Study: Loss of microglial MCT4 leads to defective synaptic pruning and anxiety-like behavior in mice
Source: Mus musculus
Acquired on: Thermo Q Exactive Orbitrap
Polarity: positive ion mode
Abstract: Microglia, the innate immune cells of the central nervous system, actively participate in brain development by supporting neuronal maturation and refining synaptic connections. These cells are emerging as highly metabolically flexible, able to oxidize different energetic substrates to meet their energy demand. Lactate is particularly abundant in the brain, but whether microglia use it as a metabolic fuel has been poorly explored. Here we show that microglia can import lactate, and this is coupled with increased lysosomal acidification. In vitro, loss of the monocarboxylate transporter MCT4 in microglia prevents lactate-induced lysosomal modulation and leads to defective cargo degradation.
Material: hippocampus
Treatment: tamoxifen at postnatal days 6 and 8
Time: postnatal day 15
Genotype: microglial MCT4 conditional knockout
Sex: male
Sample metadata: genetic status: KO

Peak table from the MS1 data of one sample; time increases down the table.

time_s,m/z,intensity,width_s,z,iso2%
36,257.936,7.6e4,2,-,-
36,106.038,7.4e4,2,-,-
36,323.926,5.7e4,2,-,-
36,190.979,2.4e5,2,-,-
36,109.076,2.2e5,2,-,-
36,314.104,1.8e5,1,-,-
36,144.957,1.3e5,3,-,-
36,154.997,1.3e5,2,-,-
36,139.098,1.2e5,2,-,-
36,192.976,1.1e5,2,-,-
36,194.975,1.0e5,2,-,-
36,99.044,9.3e4,2,-,-
36,139.035,8.2e4,2,-,-
36,280.993,8.0e4,2,-,-
36,167.963,7.3e4,2,-,-
36,171.044,7.2e4,1,-,-
36,146.497,6.9e4,2,-,-
36,81.070,6.0e4,2,-,-
37,224.103,6.8e5,2,-,-
37,188.176,6.5e5,2,-,-
37,241.130,6.2e5,2,-,-
37,161.129,5.8e5,2,-,-
37,298.097,4.4e5,1,-,-
37,133.097,4.1e5,1,-,-
37,129.102,3.3e5,1,-,-
37,182.056,3.3e5,2,-,-
37,200.076,3.2e5,1,-,-
37,116.071,3.2e5,2,-,-
37,114.562,3.0e5,2,-,-
37,144.102,2.7e5,2,-,-
37,121.570,2.7e5,1,-,-
37,67.054,1.4e5,1,-,-
37,149.953,1.3e5,3,-,-
37,298.187,1.1e5,3,-,-
37,110.071,6.4e5,2,-,-
37,247.038,2.9e5,1,-,-
37,229.155,1.9e5,2,-,-
37,212.103,1.2e5,2,-,-
37,136.051,7.9e4,1,-,-
37,178.059,6.8e5,2,-,-
37,304.895,6.0e5,2,-,-
37,200.041,3.9e5,1,-,-
37,236.907,2.4e5,1,-,-
37,372.882,2.3e5,1,-,-
37,220.935,1.9e5,2,-,-
37,185.069,1.8e5,2,-,-
37,272.943,1.0e5,3,-,-
38,216.015,7.6e5,2,-,-
38,223.025,7.0e5,1,-,-
38,614.811,6.8e5,1,-,-
38,530.849,6.3e5,1,-,-
38,336.843,5.8e5,2,-,-
38,205.155,4.7e5,2,-,-
38,231.989,4.0e5,2,-,-
38,170.093,3.9e5,3,-,-
38,352.816,3.8e5,1,-,-
38,472.818,3.5e5,1,-,-
38,268.855,3.4e5,2,-,-
38,388.856,3.3e5,1,-,-
38,404.830,3.1e5,2,-,-
38,246.181,2.9e5,3,-,-
38,197.101,2.7e5,2,-,-
38,456.843,2.7e5,1,-,-
38,194.033,2.7e5,2,-,-
38,252.881,2.3e5,2,-,-
38,524.831,1.6e5,1,-,-
38,284.137,1.4e5,2,-,-
38,196.878,1.3e5,1,-,-
38,65.061,1.2e5,2,-,-
38,112.896,7.1e4,1,-,-
38,458.770,6.8e5,1,-,-
38,580.769,6.6e5,1,-,-
38,374.809,5.9e5,1,-,-
38,596.743,5.7e5,1,-,-
38,480.834,5.3e5,1,-,-
38,213.075,3.9e5,2,-,-
38,328.885,3.6e5,1,-,-
38,201.089,3.4e5,2,-,-
38,235.057,3.3e5,2,-,-
38,108.949,2.9e5,1,-,-
38,126.921,2.4e5,1,-,-
38,251.031,2.2e5,1,-,-
38,176.117,7.2e4,2,-,-
38,265.112,4.3e5,1,-,-
39,316.055,3.7e5,2,-,-
39,441.069,2.7e5,1,-,-
39,254.019,2.0e5,1,-,-
39,289.023,7.4e5,3,-,-
39,123.515,7.3e5,2,-,-
39,451.963,6.8e5,1,-,-
39,80.050,6.7e5,1,-,-
39,331.070,6.6e5,2,-,-
39,272.091,6.3e5,1,-,-
39,105.104,6.0e5,2,-,-
39,430.012,6.0e5,2,-,-
39,647.134,5.7e5,2,-,-
39,419.087,5.7e5,2,-,-
39,310.974,5.6e5,2,-,-
39,399.144,5.4e5,2,-,-
39,561.003,5.0e5,1,-,-
